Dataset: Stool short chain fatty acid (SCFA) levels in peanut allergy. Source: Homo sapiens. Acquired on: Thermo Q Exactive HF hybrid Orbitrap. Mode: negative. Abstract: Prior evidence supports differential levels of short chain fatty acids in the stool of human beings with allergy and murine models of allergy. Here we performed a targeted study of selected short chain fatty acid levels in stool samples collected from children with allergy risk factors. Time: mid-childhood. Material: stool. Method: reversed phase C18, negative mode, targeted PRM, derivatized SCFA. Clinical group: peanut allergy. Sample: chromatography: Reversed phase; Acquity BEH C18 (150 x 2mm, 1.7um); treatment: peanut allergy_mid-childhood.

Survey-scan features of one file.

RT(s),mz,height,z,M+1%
549,365.8895,5.2e3,-,-
549,280.1313,5.0e3,-,-
549,194.9882,4.3e3,-,-
549,284.9250,4.1e3,-,-
549,358.1477,1.3e4,-,-
549,342.0515,1.1e4,-,-
549,285.9739,9.5e3,-,-
549,243.1480,8.5e3,-,-
549,235.9933,5.2e3,-,-
549,230.9089,4.2e3,-,-
549,336.0454,8.0e3,-,-
549,432.8659,4.0e3,-,-
549,222.0519,1.3e4,-,-
549,235.8615,9.2e3,-,-
549,381.1359,4.8e3,-,-
550,262.0473,9.6e3,-,-
550,311.1327,2.4e4,-,-
550,324.1761,2.4e4,-,-
550,189.9207,8.7e3,-,-
550,352.8726,5.2e3,-,-
550,312.1724,1.6e4,-,-
550,443.0963,1.0e4,-,-
550,438.1692,1.0e4,-,-
550,262.8514,5.2e3,-,-
550,266.1149,4.4e3,-,-
551,310.8624,4.6e3,-,-
551,229.1081,3.9e3,-,-
551,163.0393,3.8e3,-,-
551,483.1252,1.4e4,-,-
552,408.2246,1.1e4,-,-
552,198.0789,4.6e3,-,-
552,351.9011,4.0e3,-,-
552,171.8314,4.0e3,-,-
552,304.0918,2.1e4,-,-
552,265.8512,8.3e3,-,-
552,354.0404,7.1e3,-,-
552,336.9904,6.3e3,-,-
552,355.1121,6.3e3,-,-
552,345.8646,5.4e3,-,-
552,343.0239,3.9e3,-,-
552,282.1098,2.7e4,-,-
552,364.8783,5.6e3,-,-
553,449.0146,1.2e4,-,-
553,381.0271,7.8e3,-,-
553,355.1225,7.5e3,-,-
553,216.8535,6.8e3,-,-
553,338.0298,5.9e3,-,-
553,351.0946,5.8e3,-,-
553,411.8552,5.7e3,-,-
553,186.0015,4.1e3,-,-
553,342.8731,4.0e3,-,-
553,320.8912,1.4e4,-,-
553,296.9978,1.2e4,-,-
553,433.1284,7.9e3,-,-
553,154.8977,5.6e3,-,-
553,261.8512,2.4e4,-,-
553,174.8866,1.9e4,-,-
553,330.8996,1.4e4,-,-
553,230.7663,8.5e3,-,-
553,181.0157,5.7e3,-,-
554,482.2725,1.7e4,-,-
554,229.8742,1.0e4,-,-
554,180.9294,5.2e3,-,-
554,165.0550,1.4e4,-,-
554,236.1698,1.2e4,-,-
555,345.0858,1.8e4,-,-
556,420.0681,2.6e4,-,-
556,321.1768,2.6e4,-,-
556,196.9466,1.8e4,-,-
556,224.9991,1.6e4,-,-
556,381.1359,2.3e4,-,-
556,386.0891,2.2e4,-,-
556,332.9222,2.2e4,-,-
556,151.0392,2.1e4,-,-
556,337.0574,1.8e4,-,-
557,212.8818,2.6e4,-,-
557,289.1539,2.3e4,-,-
557,342.1317,2.5e4,-,-
557,362.8759,2.1e4,-,-
557,278.1185,2.3e4,-,-
557,355.0865,2.2e4,-,-
558,385.0908,2.0e4,-,-
558,271.9214,2.2e4,-,-
558,401.8851,1.3e4,-,-
558,171.0656,1.2e4,-,-
558,327.1805,1.2e4,-,-
558,374.9070,2.5e4,-,-
558,199.0584,1.2e4,-,-
559,229.8743,1.1e4,-,-
559,174.8865,2.1e4,-,-
559,482.2726,1.8e4,-,-
559,165.0550,1.5e4,-,-
559,327.9743,1.1e4,-,-
559,196.9465,1.3e4,-,-
559,233.9469,9.7e3,-,-
559,250.1449,8.9e3,-,-
559,200.9192,8.3e3,-,-
559,311.9348,7.8e3,-,-
559,199.9359,7.8e3,-,-
560,246.8864,1.5e4,-,-
560,211.0973,1.1e4,-,-
560,266.9242,1.1e4,-,-
560,255.9219,7.4e3,-,-
560,174.9968,6.5e3,-,-
560,175.9681,6.3e3,-,-
560,300.1034,1.2e4,-,-
560,248.9186,9.7e3,-,-
560,217.8654,9.3e3,-,-
560,264.9093,7.2e3,-,-
560,336.0011,6.1e3,-,-
560,209.9187,6.1e3,-,-
560,275.9063,5.4e3,-,-
560,240.9030,5.0e3,-,-
560,304.0918,2.4e4,-,-
560,361.8727,1.3e4,-,-
560,307.8908,1.1e4,-,-
560,429.8599,1.0e4,-,-
560,157.0498,7.7e3,-,-
560,334.0815,7.4e3,-,-
560,334.9118,6.4e3,-,-
560,159.1019,5.4e3,-,-
560,310.8624,5.4e3,-,-
560,351.9011,5.3e3,-,-
560,150.9461,5.2e3,-,-
560,361.1297,4.1e3,-,-
560,449.0145,2.0e4,-,-
560,354.0403,1.1e4,-,-
560,154.9897,8.9e3,-,-
560,336.9905,8.1e3,-,-
560,334.0031,7.8e3,-,-
560,201.1129,7.4e3,-,-
560,234.7615,7.3e3,-,-
560,176.9515,6.1e3,-,-
560,214.8791,6.1e3,-,-
560,207.0508,5.4e3,-,-
560,343.0238,5.3e3,-,-
561,308.9165,1.4e4,-,-
561,201.9058,1.2e4,-,-
561,381.0270,1.2e4,-,-
561,153.9324,7.4e3,-,-
561,213.0151,6.6e3,-,-
561,273.1711,5.3e3,-,-
561,160.8919,5.2e3,-,-
561,392.1833,5.1e3,-,-
561,411.8552,5.1e3,-,-
561,321.9040,5.1e3,-,-
561,180.0409,4.8e3,-,-
561,227.5413,4.2e3,-,-
561,240.9288,1.9e4,-,-
561,315.1242,1.7e4,-,-
561,343.9064,1.3e4,-,-
561,235.8630,7.7e3,-,-
561,433.0941,6.7e3,-,-
561,267.8483,5.8e3,-,-
561,351.0947,5.1e3,-,-
561,225.1496,2.7e4,-,-
561,197.9227,2.6e4,-,-
561,213.9108,1.0e4,-,-
561,343.1589,1.0e4,-,-
561,199.8991,9.3e3,-,-
561,339.1428,8.9e3,-,-
561,361.2026,7.8e3,-,-
561,188.9326,6.7e3,-,-
561,190.9468,6.5e3,-,-
561,230.8999,6.4e3,-,-
561,182.9881,5.6e3,-,-
561,265.0309,5.3e3,-,-
561,199.9209,1.3e4,-,-
561,157.8713,9.3e3,-,-
561,222.9110,8.4e3,-,-
561,340.2037,7.1e3,-,-
561,288.9368,6.9e3,-,-
561,292.9093,6.7e3,-,-
561,204.9366,4.5e3,-,-
561,181.9169,4.0e3,-,-
562,368.8900,1.2e4,-,-
562,325.8625,9.2e3,-,-
562,342.8732,5.7e3,-,-
562,255.8223,4.3e3,-,-
562,230.9089,4.2e3,-,-
562,201.9320,5.6e3,-,-
562,162.9817,4.1e3,-,-
562,178.8148,1.2e4,-,-
562,301.9185,1.2e4,-,-
562,267.9090,9.0e3,-,-
562,154.9731,7.7e3,-,-
562,174.9148,6.6e3,-,-
562,390.8749,5.4e3,-,-
562,222.9156,5.1e3,-,-
562,321.9428,4.9e3,-,-
562,160.9147,4.6e3,-,-
563,241.8922,1.3e4,-,-
563,313.1656,9.9e3,-,-
563,299.1601,7.2e3,-,-
563,410.0942,7.1e3,-,-
563,271.1555,6.2e3,-,-
563,365.8895,5.9e3,-,-
563,225.9156,5.0e3,-,-
563,427.8589,4.8e3,-,-
563,199.0972,4.2e3,-,-
563,160.9347,8.5e3,-,-
563,388.8790,6.2e3,-,-
563,417.9255,4.5e3,-,-
563,165.8937,4.1e3,-,-
563,215.9300,1.7e4,-,-
563,355.1121,7.2e3,-,-
563,190.8880,5.5e3,-,-
563,343.2171,5.5e3,-,-
563,157.8715,5.4e3,-,-
563,187.9339,5.1e3,-,-
563,388.8918,4.8e3,-,-
563,334.8809,3.9e3,-,-
564,217.9280,1.6e4,-,-
564,245.2297,8.9e3,-,-
564,341.2073,5.5e3,-,-
564,489.8716,4.5e3,-,-
564,314.8510,4.1e3,-,-
564,402.1867,9.5e3,-,-
564,163.8966,8.9e3,-,-
564,425.1622,5.5e3,-,-
564,323.9008,4.9e3,-,-
564,342.2136,2.5e4,-,-
564,321.1572,1.5e4,-,-
564,207.8365,1.0e4,-,-
564,228.9028,9.5e3,-,-
564,287.9059,6.7e3,-,-
564,435.1502,5.8e3,-,-
564,327.1276,5.6e3,-,-
564,345.8645,4.9e3,-,-
565,311.1327,2.2e4,-,-
565,189.9207,1.0e4,-,-
565,435.0444,4.7e3,-,-
565,307.8753,4.2e3,-,-
565,437.8490,4.1e3,-,-
565,399.9203,9.0e3,-,-
565,436.1016,6.6e3,-,-
565,428.9787,6.5e3,-,-
565,467.0549,4.2e3,-,-
565,477.0111,4.2e3,-,-
565,397.8264,4.1e3,-,-
565,253.9552,1.4e4,-,-
565,332.0773,1.1e4,-,-
565,427.9708,5.0e3,-,-
565,293.8852,9.3e3,-,-
565,182.9768,8.2e3,-,-
565,476.0027,7.0e3,-,-
565,318.8752,6.8e3,-,-
565,466.9527,6.6e3,-,-
565,464.9553,6.2e3,-,-
565,428.9610,5.2e3,-,-
565,352.8726,4.6e3,-,-
565,245.0921,4.2e3,-,-
566,426.9629,6.0e3,-,-
566,181.9466,4.1e3,-,-
566,349.9378,2.5e4,-,-
566,420.8418,1.4e4,-,-
566,247.9237,1.2e4,-,-
566,157.8710,6.0e3,-,-
566,312.1361,4.8e3,-,-
566,174.0014,4.4e3,-,-
566,390.8749,4.2e3,-,-
566,362.0612,1.4e4,-,-
566,248.0678,1.2e4,-,-
566,309.8568,9.0e3,-,-
566,356.8310,7.1e3,-,-
566,241.9137,4.3e3,-,-
566,320.8713,4.2e3,-,-
566,198.0789,3.9e3,-,-
566,180.0409,3.9e3,-,-
566,169.8329,1.1e4,-,-
566,167.8360,1.0e4,-,-
566,235.8612,8.5e3,-,-
566,196.8849,5.0e3,-,-
566,160.8920,4.7e3,-,-
566,327.1914,4.7e3,-,-
566,339.1003,4.1e3,-,-
567,205.8394,9.6e3,-,-
567,265.8512,8.6e3,-,-
567,377.8442,5.0e3,-,-
567,417.1172,2.5e4,1,18
567,304.9178,6.6e3,-,-
567,273.9236,4.1e3,-,-
567,280.8986,1.4e4,-,-
567,215.8683,1.3e4,-,-
567,327.1640,8.4e3,-,-
567,309.8704,4.3e3,-,-
568,371.1538,2.3e4,1,30
568,196.9215,9.3e3,-,-
568,171.8314,5.7e3,-,-
568,414.0926,5.3e3,-,-
568,327.8596,4.2e3,-,-
568,265.9109,1.9e4,-,-
568,257.9088,1.1e4,-,-
568,241.8826,1.0e4,-,-
568,282.9538,6.6e3,-,-
568,246.9363,6.2e3,-,-
568,350.8587,4.4e3,-,-
568,383.2081,4.4e3,-,-
568,393.8500,4.4e3,-,-
568,253.1447,4.2e3,-,-
568,379.8213,4.2e3,-,-
568,204.9366,3.9e3,-,-
568,428.0983,9.6e3,-,-
568,229.9372,5.5e3,-,-
568,181.9169,4.4e3,-,-
569,265.1482,1.1e4,-,-
569,176.8167,9.1e3,-,-
569,235.9905,9.0e3,-,-
569,279.9549,8.1e3,-,-
569,485.0601,7.8e3,-,-
569,341.1432,7.7e3,-,-
569,339.9090,6.6e3,-,-
569,362.9414,1.3e4,-,-
569,391.8975,4.5e3,-,-
569,264.9096,4.2e3,-,-
569,173.0813,8.3e3,-,-
569,157.8716,6.2e3,-,-
570,337.0734,1.1e4,-,-
570,433.8718,9.3e3,-,-
570,173.1177,8.4e3,-,-
570,176.8835,7.9e3,-,-
570,300.1524,6.6e3,-,-
570,193.9263,5.9e3,-,-
570,181.0158,4.8e3,-,-
570,355.1589,1.7e4,-,-
570,197.9398,7.4e3,-,-
570,209.9266,1.6e4,-,-
570,154.9228,1.0e4,-,-
572,414.0304,2.6e4,-,-
572,196.9467,2.3e4,-,-
572,380.0515,2.2e4,-,-
573,152.0457,2.7e4,-,-
573,304.0916,2.3e4,-,-
573,450.0381,2.2e4,-,-
573,341.0171,2.0e4,-,-
573,375.0982,2.3e4,-,-
573,442.0046,2.1e4,-,-
573,489.1936,2.1e4,-,-
573,176.9597,1.9e4,-,-
574,212.8817,2.1e4,-,-
575,186.9290,1.5e4,-,-
575,449.0146,1.3e4,-,-
575,151.0392,1.0e4,-,-
575,332.9952,2.3e4,-,-
575,427.1013,6.9e3,-,-
575,313.1484,1.9e4,-,-
575,227.9817,8.5e3,-,-
575,199.9359,6.3e3,-,-
576,329.2337,1.6e4,-,-
576,227.1288,8.3e3,-,-
576,427.1112,6.9e3,-,-
576,157.8709,6.7e3,-,-
576,159.9811,6.3e3,-,-
576,159.8931,4.7e3,-,-
576,370.0660,1.4e4,-,-
576,281.1376,6.8e3,-,-
576,322.9142,6.7e3,-,-
576,210.9161,5.6e3,-,-
576,302.1079,7.9e3,-,-
576,210.9834,5.4e3,-,-
576,351.9012,4.7e3,-,-
576,354.9617,4.1e3,-,-
576,329.1268,8.8e3,-,-
576,424.8188,8.1e3,-,-
576,301.0582,5.9e3,-,-
576,489.8715,5.1e3,-,-
576,488.0816,5.0e3,-,-
576,308.1566,4.7e3,-,-
576,194.9883,4.7e3,-,-
576,191.1073,4.2e3,-,-
577,352.9638,7.6e3,-,-
577,327.8596,5.0e3,-,-
577,174.9965,6.6e3,-,-
577,297.2444,5.4e3,-,-
577,433.8373,4.5e3,-,-
577,225.1495,4.1e3,-,-
577,341.1432,1.5e4,-,-
577,157.8713,5.6e3,-,-
577,279.1804,4.8e3,-,-
577,307.8564,4.6e3,-,-
577,243.1480,4.1e3,-,-
578,288.9369,6.9e3,-,-
578,254.9211,6.8e3,-,-
578,288.9536,5.9e3,-,-
578,427.8589,5.6e3,-,-
578,307.8753,4.8e3,-,-
578,430.9288,4.4e3,-,-
578,241.1445,1.9e4,1,15
578,157.8716,6.7e3,-,-
578,379.8215,5.1e3,-,-
579,171.9801,8.9e3,-,-
579,305.9181,6.4e3,-,-
579,241.9137,4.9e3,-,-
579,325.9068,4.7e3,-,-
579,432.0858,4.6e3,-,-
579,352.8726,4.6e3,-,-
579,355.1590,1.4e4,-,-
579,375.0927,8.4e3,-,-
579,200.9329,6.1e3,-,-
579,188.9327,5.2e3,-,-
